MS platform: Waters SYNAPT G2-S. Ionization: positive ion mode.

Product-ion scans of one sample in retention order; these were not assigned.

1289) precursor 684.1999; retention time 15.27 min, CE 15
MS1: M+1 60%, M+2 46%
147.066; 218 / 149.045; 61 / 207.032; 341 / 221.084; 360 / 222.085; 77 / 266.999; 273 / 281.051; 230 / 324.985; 133 / 341.017; 999 / 342.018; 292 / 343.015; 163 / 355.069; 318 / 356.069; 104 / 400.983; 125 / 429.087; 420 / 430.088; 167 / 431.086; 96 / 684.200; 88

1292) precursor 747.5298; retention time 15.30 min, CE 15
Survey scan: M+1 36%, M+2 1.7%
102.069; 121 / 113.062; 56 / 117.092; 103 / 124.081; 112 / 124.085; 45 / 125.001; 81 / 131.072; 103 / 133.086; 618 / 134.089; 49 / 177.112; 350 / 184.074; 699 / 185.077; 64 / 385.369; 44 / 739.000; 49 / 739.020; 280 / 739.520; 205 / 740.018; 127 / 747.533; 999

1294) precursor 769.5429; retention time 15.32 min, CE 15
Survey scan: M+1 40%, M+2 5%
125.000; 70 / 146.982; 26 / 184.074; 999 / 185.073; 22 / 185.080; 22 / 627.533; 34 / 645.470; 32 / 645.482; 99 / 646.473; 26 / 646.488; 44 / 647.488; 43 / 647.503; 47 / 648.503; 24 / 711.431; 145 / 711.446; 51 / 712.425; 22 / 712.442; 26 / 713.442; 21

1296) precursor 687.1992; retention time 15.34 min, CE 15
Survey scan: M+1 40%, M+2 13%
147.066; 296 / 207.032; 391 / 209.029; 211 / 221.084; 366 / 222.085; 212 / 223.081; 220 / 266.999; 242 / 268.997; 230 / 281.051; 209 / 341.017; 572 / 342.018; 528 / 343.015; 999 / 344.015; 306 / 356.069; 195 / 357.066; 338 / 430.088; 233 / 431.086; 495 / 432.085; 235

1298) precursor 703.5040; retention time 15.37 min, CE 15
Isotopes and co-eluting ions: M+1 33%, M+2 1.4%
102.068; 40 / 117.092; 33 / 125.000; 64 / 133.086; 121 / 177.112; 47 / 184.073; 999 / 185.076; 51 / 703.503; 89

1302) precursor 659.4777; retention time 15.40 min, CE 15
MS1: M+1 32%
102.067; 268 / 117.091; 104 / 124.081; 66 / 133.086; 579 / 134.089; 47 / 146.093; 45 / 177.113; 225 / 221.136; 49 / 327.076; 313 / 383.139; 472 / 439.202; 627 / 481.200; 49 / 495.264; 999 / 551.326; 342 / 607.391; 349 / 650.965; 124 / 651.468; 79 / 659.486; 50

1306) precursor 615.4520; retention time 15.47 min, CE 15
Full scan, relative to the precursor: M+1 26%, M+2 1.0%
133.086; 62 / 177.111; 28 / 268.979; 30 / 283.264; 36 / 286.989; 535 / 437.202; 999 / 438.205; 210 / 439.219; 22

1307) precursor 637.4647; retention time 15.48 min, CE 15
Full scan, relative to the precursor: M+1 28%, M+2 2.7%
135.064; 222 / 268.035; 206 / 283.015; 200 / 286.990; 628 / 298.993; 175 / 339.045; 165 / 339.290; 393 / 341.299; 178 / 437.200; 334 / 437.211; 225 / 457.261; 185 / 461.192; 206 / 461.204; 999 / 463.216; 470 / 485.205; 247 / 501.170; 246 / 619.329; 157 / 637.472; 205

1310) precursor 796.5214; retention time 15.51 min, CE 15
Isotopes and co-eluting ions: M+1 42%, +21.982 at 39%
162.955; 34 / 184.073; 123 / 575.501; 43 / 576.508; 18 / 613.454; 28 / 613.471; 20 / 614.461; 23 / 736.424; 13 / 736.439; 18 / 737.449; 652 / 738.452; 278 / 739.455; 138 / 740.449; 22 / 740.469; 15 / 796.522; 999

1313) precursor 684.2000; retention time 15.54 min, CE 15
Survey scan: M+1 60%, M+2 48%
147.066; 206 / 149.045; 69 / 207.032; 322 / 221.084; 355 / 222.084; 81 / 266.999; 259 / 281.050; 246 / 324.986; 142 / 341.017; 999 / 342.017; 306 / 343.015; 161 / 355.069; 337 / 356.069; 97 / 400.984; 113 / 429.087; 412 / 430.088; 165 / 431.086; 103 / 684.201; 96

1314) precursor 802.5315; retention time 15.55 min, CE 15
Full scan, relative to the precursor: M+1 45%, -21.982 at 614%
125.000; 62 / 146.982; 149 / 184.074; 745 / 313.274; 85 / 485.202; 49 / 597.485; 74 / 598.487; 48 / 619.467; 972 / 620.470; 511 / 621.481; 456 / 622.483; 129 / 623.496; 66 / 743.459; 538 / 744.462; 258 / 745.471; 240 / 746.484; 62 / 747.488; 41 / 802.532; 999

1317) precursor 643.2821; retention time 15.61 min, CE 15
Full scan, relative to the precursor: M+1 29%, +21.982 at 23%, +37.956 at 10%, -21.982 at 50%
176.992; 58 / 203.053; 39 / 261.126; 53 / 265.008; 127 / 283.019; 381 / 284.022; 27 / 286.989; 121 / 401.266; 91 / 463.220; 579 / 464.223; 143 / 465.233; 163 / 466.230; 28 / 481.221; 32 / 481.231; 85 / 547.355; 89 / 548.357; 24 / 625.275; 35 / 643.282; 999

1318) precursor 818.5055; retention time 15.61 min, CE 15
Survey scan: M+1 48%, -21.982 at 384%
125.000; 57 / 162.954; 43 / 184.073; 619 / 185.078; 36 / 313.273; 34 / 635.446; 46 / 635.459; 48 / 636.444; 39 / 636.464; 43 / 637.468; 36 / 752.507; 39 / 752.523; 29 / 759.431; 745 / 760.436; 325 / 761.423; 64 / 761.445; 371 / 762.447; 90 / 818.505; 999

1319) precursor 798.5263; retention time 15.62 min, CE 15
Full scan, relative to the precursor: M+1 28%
124.999; 46 / 184.074; 446 / 185.077; 40 / 576.510; 55 / 597.482; 32 / 614.464; 34 / 615.474; 30 / 619.466; 272 / 737.448; 159 / 738.451; 659 / 739.452; 533 / 740.449; 112 / 740.466; 90 / 741.456; 35 / 743.461; 88 / 796.520; 93 / 796.538; 40 / 798.526; 999

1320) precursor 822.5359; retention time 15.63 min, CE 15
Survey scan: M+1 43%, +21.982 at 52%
184.073; 509 / 185.079; 35 / 571.470; 32 / 601.520; 31 / 639.464; 41 / 640.463; 33 / 641.456; 36 / 754.531; 72 / 755.538; 31 / 762.442; 43 / 763.463; 596 / 764.467; 275 / 765.438; 34 / 765.469; 198 / 765.487; 89 / 766.476; 58 / 804.550; 55 / 822.534; 999

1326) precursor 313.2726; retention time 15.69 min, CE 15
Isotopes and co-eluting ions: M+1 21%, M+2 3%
112.900; 126 / 114.900; 387 / 116.897; 182 / 118.921; 138 / 129.073; 119 / 133.900; 128 / 154.904; 312 / 155.013; 158 / 155.894; 146 / 156.891; 144 / 158.890; 999 / 159.890; 134 / 160.887; 510 / 172.914; 150 / 195.945; 125 / 208.211; 140 / 232.893; 144 / 313.275; 356

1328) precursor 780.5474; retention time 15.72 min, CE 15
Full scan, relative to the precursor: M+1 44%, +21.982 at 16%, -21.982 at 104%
125.000; 65 / 146.982; 127 / 184.073; 999 / 185.076; 50 / 465.236; 23 / 575.501; 153 / 576.504; 68 / 596.469; 24 / 597.483; 553 / 598.486; 192 / 599.490; 66 / 721.474; 372 / 722.471; 75 / 722.484; 87 / 723.481; 51 / 780.548; 975

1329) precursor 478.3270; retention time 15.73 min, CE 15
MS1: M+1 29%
118.921; 405 / 125.000; 131 / 136.927; 163 / 136.932; 999 / 155.010; 254 / 163.015; 269 / 184.075; 89 / 192.956; 490 / 251.139; 126 / 343.193; 798 / 344.194; 289 / 380.024; 101 / 419.251; 166 / 420.265; 135 / 431.190; 160 / 459.217; 175 / 478.321; 648 / 478.332; 732

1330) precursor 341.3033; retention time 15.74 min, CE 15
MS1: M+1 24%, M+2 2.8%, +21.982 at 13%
111.982; 112 / 118.921; 300 / 131.089; 124 / 136.932; 629 / 140.918; 347 / 141.158; 105 / 145.102; 129 / 161.098; 108 / 162.036; 108 / 169.998; 126 / 192.837; 105 / 195.924; 112 / 212.999; 108 / 219.020; 176 / 299.157; 126 / 303.216; 115 / 316.995; 136 / 341.306; 999

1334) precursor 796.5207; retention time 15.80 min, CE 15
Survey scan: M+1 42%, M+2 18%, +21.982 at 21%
120.036; 29 / 135.835; 34 / 154.188; 27 / 157.084; 40 / 184.074; 75 / 575.492; 42 / 575.507; 36 / 613.452; 37 / 613.476; 70 / 614.482; 32 / 736.438; 26 / 737.448; 675 / 738.444; 161 / 738.459; 208 / 739.452; 222 / 740.469; 28 / 774.383; 28 / 796.520; 999

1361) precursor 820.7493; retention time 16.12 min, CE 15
101.073; 661 / 110.070; 934 / 129.107; 863 / 167.118; 650 / 183.111; 789 / 186.090; 999 / 225.102; 636 / 240.139; 679 / 623.941; 807 / 680.859; 772 / 716.551; 672 / 745.213; 872 / 757.598; 672 / 763.172; 908 / 776.729; 764 / 793.661; 672 / 794.898; 943 / 806.734; 850

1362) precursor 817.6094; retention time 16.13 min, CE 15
110.072; 999 / 120.081; 477 / 129.101; 954 / 130.068; 255 / 216.254; 441 / 330.156; 258 / 402.183; 294 / 678.596; 607 / 690.473; 395 / 720.377; 264 / 730.857; 327 / 745.897; 418 / 748.641; 340 / 753.933; 327 / 755.404; 304 / 763.021; 310 / 789.290; 336 / 815.059; 424

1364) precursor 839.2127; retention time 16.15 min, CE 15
126.899; 484 / 718.074; 603 / 733.740; 366 / 742.578; 589 / 744.732; 549 / 773.207; 349 / 775.501; 809 / 781.671; 494 / 783.713; 383 / 784.498; 918 / 805.861; 776 / 826.003; 843 / 826.581; 789 / 827.124; 694 / 827.450; 999 / 828.945; 362 / 830.514; 457 / 832.392; 444

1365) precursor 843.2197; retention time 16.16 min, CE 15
104.972; 583 / 110.072; 999 / 342.768; 422 / 487.993; 588 / 497.368; 527 / 534.618; 483 / 641.225; 472 / 719.025; 427 / 764.051; 605 / 776.572; 749 / 784.788; 455 / 792.675; 688 / 804.619; 594 / 806.138; 427 / 806.616; 772 / 809.171; 549 / 810.575; 516 / 828.369; 560

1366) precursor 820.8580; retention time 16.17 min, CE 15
129.103; 548 / 136.077; 523 / 252.253; 451 / 541.231; 403 / 541.953; 999 / 542.308; 500 / 658.508; 385 / 664.649; 680 / 687.106; 470 / 692.358; 433 / 694.002; 403 / 699.368; 493 / 730.331; 505 / 732.848; 391 / 772.893; 391 / 776.355; 470 / 802.670; 692 / 807.367; 427

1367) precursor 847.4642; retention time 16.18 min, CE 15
120.083; 620 / 234.124; 265 / 543.284; 408 / 656.279; 292 / 688.099; 348 / 702.022; 999 / 716.123; 415 / 758.203; 659 / 759.740; 395 / 768.384; 419 / 775.035; 407 / 784.872; 434 / 792.892; 821 / 800.900; 411 / 803.974; 659 / 808.392; 276 / 809.978; 304 / 839.681; 308

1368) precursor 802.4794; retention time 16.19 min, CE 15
110.071; 999 / 117.108; 393 / 130.063; 476 / 207.771; 273 / 360.820; 306 / 469.189; 244 / 587.277; 385 / 641.303; 414 / 716.763; 393 / 722.961; 335 / 733.743; 430 / 745.465; 298 / 760.506; 625 / 771.508; 426 / 779.119; 352 / 796.029; 629 / 799.240; 269 / 799.371; 252

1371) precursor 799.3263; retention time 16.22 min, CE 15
110.073; 524 / 316.046; 366 / 317.051; 415 / 349.352; 317 / 389.168; 317 / 500.876; 339 / 556.285; 317 / 667.365; 349 / 684.840; 317 / 699.827; 393 / 708.104; 377 / 751.105; 355 / 764.071; 999 / 773.613; 377 / 781.890; 682 / 788.734; 322 / 790.804; 677 / 796.407; 819

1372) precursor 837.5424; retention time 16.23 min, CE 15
130.107; 389 / 263.932; 359 / 368.154; 526 / 534.914; 526 / 555.934; 598 / 569.271; 419 / 596.785; 545 / 628.110; 437 / 725.538; 407 / 764.529; 371 / 766.865; 712 / 788.386; 359 / 792.830; 467 / 797.726; 879 / 832.142; 419 / 832.653; 999 / 833.156; 515 / 834.834; 461

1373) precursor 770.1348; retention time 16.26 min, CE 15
110.072; 999 / 129.067; 584 / 136.074; 464 / 163.087; 289 / 184.075; 577 / 187.068; 302 / 220.107; 415 / 353.969; 331 / 390.157; 331 / 504.251; 295 / 532.250; 408 / 545.251; 338 / 579.777; 359 / 621.813; 795 / 631.365; 295 / 678.316; 310 / 690.366; 373 / 738.350; 422

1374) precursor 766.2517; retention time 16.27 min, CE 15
110.072; 431 / 143.116; 368 / 179.024; 319 / 226.118; 999 / 227.118; 328 / 256.125; 431 / 276.139; 312 / 310.143; 304 / 408.674; 320 / 425.289; 328 / 438.202; 416 / 490.652; 639 / 498.042; 448 / 582.320; 328 / 607.680; 320 / 676.852; 360 / 682.874; 344 / 726.281; 376

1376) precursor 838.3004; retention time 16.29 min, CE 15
110.071; 508 / 492.016; 333 / 559.286; 327 / 640.606; 390 / 649.565; 406 / 673.732; 322 / 680.347; 339 / 749.689; 480 / 756.129; 536 / 782.361; 327 / 787.053; 378 / 793.536; 350 / 796.518; 372 / 821.908; 547 / 824.542; 452 / 826.683; 395 / 826.846; 322 / 829.387; 999

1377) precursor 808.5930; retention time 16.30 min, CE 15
102.002; 463 / 168.064; 286 / 184.073; 818 / 358.330; 639 / 440.921; 366 / 461.076; 999 / 489.785; 548 / 566.805; 390 / 634.294; 280 / 659.829; 286 / 660.006; 469 / 688.103; 432 / 724.326; 311 / 755.879; 500 / 760.780; 286 / 764.863; 317 / 783.765; 360 / 801.813; 536

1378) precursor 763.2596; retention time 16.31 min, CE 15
130.050; 650 / 140.070; 493 / 260.140; 493 / 288.145; 535 / 366.146; 566 / 395.784; 451 / 457.738; 419 / 546.891; 419 / 630.149; 524 / 633.336; 535 / 659.096; 482 / 688.670; 999 / 715.719; 440 / 719.181; 587 / 723.240; 503 / 734.711; 702 / 739.741; 608 / 744.618; 535

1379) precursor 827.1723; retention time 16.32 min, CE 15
129.101; 583 / 238.075; 527 / 580.005; 999 / 599.078; 583 / 642.275; 916 / 645.722; 513 / 650.263; 541 / 663.041; 513 / 664.520; 805 / 680.636; 500 / 710.354; 555 / 741.007; 763 / 767.549; 555 / 767.603; 916 / 781.401; 819 / 796.610; 500 / 815.716; 513 / 825.649; 805

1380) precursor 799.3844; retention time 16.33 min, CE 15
184.065; 364 / 232.903; 239 / 262.134; 364 / 452.217; 239 / 454.223; 239 / 529.129; 302 / 547.760; 239 / 587.594; 999 / 625.295; 251 / 646.338; 390 / 666.275; 289 / 694.810; 251 / 730.584; 245 / 733.709; 320 / 741.622; 528 / 745.331; 289 / 765.846; 390 / 770.358; 276

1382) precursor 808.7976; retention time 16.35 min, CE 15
135.163; 999 / 147.076; 333 / 154.988; 320 / 218.111; 371 / 237.260; 519 / 333.145; 333 / 356.720; 365 / 556.277; 301 / 621.484; 314 / 642.211; 416 / 648.029; 378 / 656.703; 307 / 659.686; 314 / 680.035; 314 / 745.497; 557 / 773.150; 448 / 776.120; 551 / 798.390; 352

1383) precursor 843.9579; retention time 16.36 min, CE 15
110.072; 402 / 111.076; 433 / 162.020; 628 / 180.207; 814 / 484.069; 381 / 499.738; 999 / 505.483; 824 / 517.922; 402 / 527.603; 360 / 602.260; 484 / 671.294; 618 / 712.942; 556 / 737.762; 741 / 752.696; 721 / 803.014; 484 / 806.320; 566 / 807.822; 453 / 825.162; 463

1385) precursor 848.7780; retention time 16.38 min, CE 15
223.067; 425 / 267.107; 445 / 332.976; 663 / 352.045; 564 / 466.235; 435 / 533.752; 415 / 551.947; 485 / 621.282; 415 / 712.207; 425 / 713.554; 445 / 748.744; 613 / 768.374; 603 / 780.558; 808 / 783.676; 504 / 785.123; 564 / 795.632; 811 / 827.075; 999 / 832.134; 574

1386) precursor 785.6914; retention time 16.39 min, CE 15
136.059; 627 / 173.029; 679 / 184.071; 502 / 226.069; 517 / 267.037; 664 / 422.097; 664 / 439.095; 999 / 538.265; 649 / 572.851; 590 / 673.641; 649 / 678.609; 644 / 685.304; 620 / 689.609; 590 / 698.553; 517 / 711.332; 546 / 726.481; 738 / 770.531; 679 / 775.120; 679

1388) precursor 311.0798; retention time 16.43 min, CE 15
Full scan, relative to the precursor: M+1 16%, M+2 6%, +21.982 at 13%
161.164; 75 / 169.942; 64 / 171.856; 118 / 175.829; 127 / 209.873; 999 / 210.871; 116 / 210.881; 109 / 211.872; 121 / 211.886; 84 / 214.864; 95 / 222.855; 75 / 227.879; 71 / 227.886; 260 / 230.874; 58 / 250.900; 157 / 251.868; 51 / 252.898; 69 / 266.101; 87

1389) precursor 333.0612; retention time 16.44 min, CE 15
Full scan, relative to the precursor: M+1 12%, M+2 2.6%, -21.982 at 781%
107.985; 519 / 116.005; 480 / 140.915; 538 / 140.921; 524 / 171.856; 999 / 187.833; 869 / 206.827; 480 / 232.828; 791 / 249.826; 921 / 249.837; 999 / 250.830; 480 / 251.862; 519 / 255.850; 522 / 255.859; 812 / 268.861; 947 / 274.746; 493 / 287.090; 973 / 295.836; 480

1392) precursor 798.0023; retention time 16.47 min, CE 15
123.057; 553 / 141.981; 722 / 173.092; 615 / 349.662; 599 / 472.656; 661 / 502.447; 784 / 513.515; 645 / 553.055; 645 / 575.255; 692 / 582.573; 661 / 601.737; 722 / 618.678; 615 / 630.786; 845 / 701.660; 784 / 732.920; 999 / 735.606; 830 / 738.154; 599 / 739.302; 522

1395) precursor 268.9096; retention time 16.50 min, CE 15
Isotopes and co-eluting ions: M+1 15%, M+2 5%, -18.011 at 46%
112.899; 696 / 120.925; 350 / 127.888; 516 / 130.926; 549 / 138.944; 416 / 140.099; 999 / 149.906; 380 / 152.906; 433 / 155.891; 483 / 180.880; 483 / 180.927; 483 / 190.876; 450 / 192.871; 383 / 194.870; 616 / 198.930; 966 / 210.880; 699 / 212.886; 982 / 230.874; 400

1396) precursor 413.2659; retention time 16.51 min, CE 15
202.893; 449 / 204.836; 602 / 212.897; 551 / 225.847; 388 / 248.245; 388 / 256.852; 633 / 258.825; 408 / 264.796; 499 / 265.803; 950 / 265.816; 999 / 276.822; 500 / 278.829; 419 / 280.309; 378 / 289.298; 408 / 294.776; 398 / 298.288; 398 / 314.901; 520 / 413.267; 653

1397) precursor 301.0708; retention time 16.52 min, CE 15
111.869; 397 / 127.998; 300 / 128.874; 953 / 150.911; 324 / 162.881; 344 / 172.861; 999 / 173.869; 380 / 174.893; 291 / 202.834; 244 / 204.834; 450 / 213.031; 238 / 216.882; 274 / 217.861; 424 / 240.873; 344 / 256.775; 371 / 270.819; 282 / 274.153; 380 / 292.810; 300

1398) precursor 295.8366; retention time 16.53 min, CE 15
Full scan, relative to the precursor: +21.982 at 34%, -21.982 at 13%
124.882; 132 / 127.890; 132 / 131.880; 137 / 134.941; 169 / 142.949; 132 / 152.877; 174 / 171.851; 139 / 171.857; 999 / 171.862; 215 / 171.878; 201 / 172.863; 169 / 173.872; 467 / 194.879; 148 / 195.032; 190 / 209.874; 386 / 214.011; 127 / 220.985; 137 / 269.780; 143

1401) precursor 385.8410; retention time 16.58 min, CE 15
105.068; 515 / 160.116; 431 / 175.015; 544 / 175.019; 414 / 194.883; 442 / 228.790; 505 / 246.899; 999 / 256.837; 502 / 256.847; 445 / 265.812; 473 / 281.076; 515 / 282.819; 431 / 299.177; 421 / 323.828; 610 / 329.813; 505 / 348.859; 610 / 349.025; 591 / 349.033; 596

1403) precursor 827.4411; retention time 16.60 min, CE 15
159.095; 999 / 273.975; 615 / 335.880; 845 / 483.067; 830 / 538.598; 492 / 540.815; 569 / 561.685; 553 / 619.807; 599 / 630.166; 722 / 636.552; 630 / 645.466; 599 / 700.932; 645 / 722.573; 538 / 725.066; 461 / 745.916; 538 / 773.211; 569 / 783.841; 584 / 794.645; 522

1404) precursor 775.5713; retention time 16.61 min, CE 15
225.024; 368 / 230.117; 394 / 311.985; 342 / 506.970; 408 / 525.235; 434 / 544.666; 959 / 591.682; 368 / 620.654; 552 / 629.564; 552 / 633.741; 381 / 636.178; 394 / 641.685; 342 / 652.597; 460 / 662.586; 394 / 665.588; 447 / 693.072; 394 / 714.752; 355 / 722.488; 999

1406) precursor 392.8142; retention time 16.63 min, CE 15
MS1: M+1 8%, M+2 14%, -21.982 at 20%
128.893; 623 / 153.906; 569 / 156.885; 574 / 156.893; 640 / 174.900; 859 / 203.809; 462 / 206.007; 408 / 212.821; 838 / 233.866; 397 / 242.798; 666 / 244.794; 462 / 260.789; 451 / 284.751; 398 / 289.272; 398 / 302.820; 999 / 317.810; 408 / 346.779; 462 / 347.020; 623

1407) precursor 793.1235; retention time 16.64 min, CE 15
412.706; 299 / 459.809; 299 / 542.738; 299 / 545.737; 999 / 550.788; 422 / 582.235; 299 / 587.094; 309 / 597.132; 299 / 598.502; 422 / 606.773; 371 / 613.362; 371 / 681.622; 319 / 694.296; 299 / 716.962; 422 / 719.079; 412 / 733.956; 299 / 752.356; 330 / 765.254; 381

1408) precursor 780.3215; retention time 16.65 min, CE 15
183.147; 643 / 184.074; 999 / 353.893; 506 / 381.953; 370 / 411.724; 465 / 498.958; 547 / 588.276; 766 / 598.640; 370 / 601.655; 397 / 606.575; 356 / 606.685; 356 / 607.644; 725 / 616.552; 342 / 624.287; 356 / 694.792; 424 / 715.617; 383 / 746.288; 561 / 764.978; 397

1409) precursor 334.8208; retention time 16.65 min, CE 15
130.924; 291 / 145.972; 999 / 156.205; 409 / 173.868; 362 / 187.832; 500 / 189.848; 309 / 189.874; 709 / 203.839; 572 / 205.845; 327 / 206.897; 300 / 217.868; 363 / 233.838; 498 / 234.829; 281 / 235.835; 345 / 252.970; 400 / 265.789; 409 / 286.790; 363 / 312.840; 336

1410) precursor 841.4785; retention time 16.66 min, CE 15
303.189; 580 / 374.162; 693 / 398.195; 548 / 419.137; 999 / 486.222; 725 / 538.295; 822 / 538.830; 532 / 574.483; 596 / 593.702; 564 / 597.977; 580 / 609.302; 596 / 646.523; 693 / 690.630; 596 / 731.570; 693 / 798.604; 725 / 806.852; 644 / 815.458; 532 / 819.234; 564

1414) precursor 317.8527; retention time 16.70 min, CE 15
109.078; 730 / 171.860; 518 / 185.849; 749 / 194.875; 428 / 211.126; 589 / 218.996; 446 / 220.881; 553 / 234.863; 999 / 249.230; 500 / 251.837; 981 / 258.837; 571 / 263.943; 518 / 264.817; 410 / 272.894; 410 / 274.811; 428 / 274.836; 696 / 278.884; 642 / 286.961; 428

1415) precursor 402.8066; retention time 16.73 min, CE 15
170.868; 500 / 186.912; 488 / 196.885; 344 / 213.165; 678 / 216.843; 322 / 217.060; 999 / 229.803; 466 / 239.849; 466 / 244.823; 355 / 249.807; 566 / 262.805; 699 / 272.784; 455 / 288.885; 400 / 298.802; 488 / 320.752; 433 / 332.800; 377 / 344.803; 366 / 356.768; 366

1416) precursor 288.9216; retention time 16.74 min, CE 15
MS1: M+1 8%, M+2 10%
113.907; 567 / 127.887; 594 / 128.871; 810 / 130.873; 513 / 144.867; 540 / 148.984; 864 / 156.892; 756 / 158.895; 783 / 162.056; 567 / 172.861; 999 / 184.902; 513 / 186.848; 675 / 188.861; 513 / 204.924; 837 / 212.866; 513 / 217.862; 783 / 223.825; 727 / 269.984; 513

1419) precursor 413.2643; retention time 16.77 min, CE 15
180.026; 555 / 189.854; 384 / 206.831; 427 / 217.811; 324 / 260.768; 897 / 261.772; 452 / 263.818; 337 / 265.811; 999 / 267.813; 359 / 280.774; 341 / 281.803; 333 / 283.820; 504 / 333.809; 512 / 335.783; 572 / 355.802; 743 / 357.795; 341 / 358.261; 418 / 386.852; 444

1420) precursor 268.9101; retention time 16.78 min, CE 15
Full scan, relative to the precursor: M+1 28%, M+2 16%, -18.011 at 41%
124.089; 414 / 144.871; 585 / 150.914; 707 / 156.014; 658 / 157.103; 731 / 160.842; 853 / 168.176; 853 / 180.920; 634 / 181.108; 512 / 184.913; 390 / 191.874; 755 / 198.930; 828 / 210.883; 463 / 211.880; 560 / 212.874; 999 / 222.913; 779 / 223.100; 731 / 233.858; 901

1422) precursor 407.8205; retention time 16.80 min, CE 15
172.864; 579 / 186.861; 574 / 228.794; 391 / 244.797; 391 / 245.830; 466 / 251.821; 341 / 258.820; 399 / 264.803; 861 / 265.805; 360 / 266.797; 374 / 274.770; 366 / 282.809; 999 / 311.785; 382 / 320.801; 440 / 325.798; 332 / 326.799; 690 / 333.813; 341 / 348.776; 615

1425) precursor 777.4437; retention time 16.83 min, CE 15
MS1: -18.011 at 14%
153.061; 435 / 171.050; 419 / 186.126; 481 / 374.406; 628 / 390.904; 483 / 392.819; 483 / 408.695; 403 / 442.048; 628 / 559.619; 580 / 598.096; 774 / 621.636; 709 / 651.046; 500 / 651.630; 999 / 663.675; 387 / 702.343; 628 / 705.886; 500 / 713.991; 435 / 729.802; 403

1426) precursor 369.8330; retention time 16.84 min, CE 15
144.865; 315 / 175.860; 358 / 188.858; 445 / 193.858; 348 / 238.891; 999 / 244.794; 727 / 248.081; 619 / 248.829; 350 / 249.832; 646 / 249.838; 418 / 250.839; 554 / 263.295; 358 / 271.786; 348 / 276.324; 282 / 281.109; 380 / 285.865; 543 / 306.853; 293 / 311.893; 293

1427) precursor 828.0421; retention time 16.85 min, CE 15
174.184; 551 / 219.126; 792 / 238.953; 999 / 308.368; 775 / 427.780; 861 / 443.775; 534 / 513.684; 879 / 513.738; 517 / 527.682; 517 / 596.146; 517 / 609.586; 603 / 639.599; 637 / 649.398; 482 / 676.674; 482 / 699.033; 603 / 729.572; 500 / 747.964; 482 / 764.574; 482

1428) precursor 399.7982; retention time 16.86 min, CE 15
134.893; 675 / 136.060; 441 / 196.879; 486 / 220.863; 419 / 240.878; 756 / 249.800; 459 / 251.823; 513 / 255.864; 391 / 268.848; 607 / 269.838; 999 / 288.863; 391 / 292.798; 486 / 295.842; 554 / 295.945; 405 / 300.792; 419 / 316.756; 405 / 326.801; 419 / 362.781; 945

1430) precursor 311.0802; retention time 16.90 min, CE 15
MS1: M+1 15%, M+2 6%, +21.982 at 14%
125.058; 114 / 156.076; 199 / 157.080; 91 / 189.848; 88 / 206.823; 116 / 209.870; 460 / 209.876; 999 / 210.011; 124 / 210.872; 310 / 210.883; 212 / 211.869; 152 / 211.874; 360 / 218.018; 178 / 218.022; 90 / 227.879; 129 / 245.893; 119 / 250.902; 135 / 252.064; 109

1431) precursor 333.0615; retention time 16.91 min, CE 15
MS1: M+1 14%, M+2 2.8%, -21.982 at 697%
169.862; 867 / 180.975; 397 / 188.849; 543 / 190.829; 485 / 196.888; 749 / 201.259; 455 / 202.831; 411 / 204.837; 867 / 216.824; 529 / 216.908; 411 / 230.860; 838 / 233.836; 529 / 244.850; 411 / 248.831; 597 / 249.824; 441 / 250.828; 514 / 273.860; 999 / 295.202; 720

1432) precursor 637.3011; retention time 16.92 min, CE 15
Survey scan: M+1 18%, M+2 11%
169.001; 701 / 263.127; 680 / 273.898; 999 / 383.767; 744 / 387.994; 617 / 399.681; 957 / 447.693; 723 / 505.672; 872 / 517.664; 723 / 532.704; 617 / 569.705; 829 / 573.689; 850 / 576.639; 786 / 592.206; 617 / 594.662; 765 / 602.641; 595 / 616.020; 850 / 619.676; 935

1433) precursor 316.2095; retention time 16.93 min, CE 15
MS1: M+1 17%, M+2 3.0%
116.946; 438 / 123.084; 368 / 136.062; 946 / 162.836; 666 / 171.867; 491 / 185.880; 719 / 196.866; 508 / 200.873; 403 / 206.825; 368 / 214.883; 368 / 223.162; 368 / 228.833; 456 / 231.857; 999 / 242.942; 421 / 248.885; 403 / 255.843; 561 / 256.831; 701 / 258.835; 473

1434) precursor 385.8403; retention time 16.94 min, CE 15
171.101; 504 / 217.808; 550 / 230.874; 564 / 256.848; 999 / 274.855; 763 / 278.753; 626 / 279.839; 580 / 280.974; 672 / 293.824; 611 / 298.787; 527 / 301.841; 672 / 302.818; 794 / 323.831; 672 / 326.844; 565 / 327.849; 657 / 335.860; 519 / 347.826; 596 / 349.812; 886

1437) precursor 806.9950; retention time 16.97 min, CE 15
324.980; 630 / 378.778; 673 / 438.769; 999 / 462.088; 652 / 512.678; 847 / 519.653; 630 / 539.719; 717 / 586.872; 652 / 628.798; 630 / 632.263; 673 / 663.568; 695 / 671.637; 630 / 694.642; 695 / 700.534; 739 / 723.566; 739 / 746.685; 652 / 763.564; 652 / 785.396; 673

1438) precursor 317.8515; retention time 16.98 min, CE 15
122.056; 705 / 128.950; 627 / 138.963; 470 / 144.927; 783 / 146.887; 548 / 154.892; 744 / 170.866; 588 / 171.855; 568 / 172.863; 744 / 180.891; 960 / 185.917; 529 / 187.103; 803 / 210.027; 999 / 213.883; 606 / 237.907; 607 / 248.824; 666 / 253.826; 509 / 288.827; 881

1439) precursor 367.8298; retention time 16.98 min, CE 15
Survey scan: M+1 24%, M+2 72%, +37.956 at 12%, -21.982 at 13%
115.002; 573 / 121.051; 744 / 173.863; 617 / 195.835; 744 / 204.828; 914 / 212.850; 999 / 229.104; 574 / 244.792; 638 / 247.844; 617 / 257.789; 617 / 258.819; 617 / 264.799; 744 / 264.847; 765 / 266.838; 579 / 269.837; 872 / 270.820; 574 / 310.795; 935 / 325.851; 701

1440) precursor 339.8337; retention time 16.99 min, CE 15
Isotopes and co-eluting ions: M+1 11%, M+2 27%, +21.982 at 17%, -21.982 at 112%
136.056; 819 / 147.047; 719 / 163.123; 639 / 171.859; 859 / 176.996; 639 / 190.823; 823 / 200.883; 619 / 215.846; 657 / 215.854; 595 / 224.913; 599 / 241.854; 779 / 254.816; 719 / 254.843; 999 / 265.802; 899 / 276.826; 779 / 280.830; 579 / 297.337; 659 / 305.854; 739
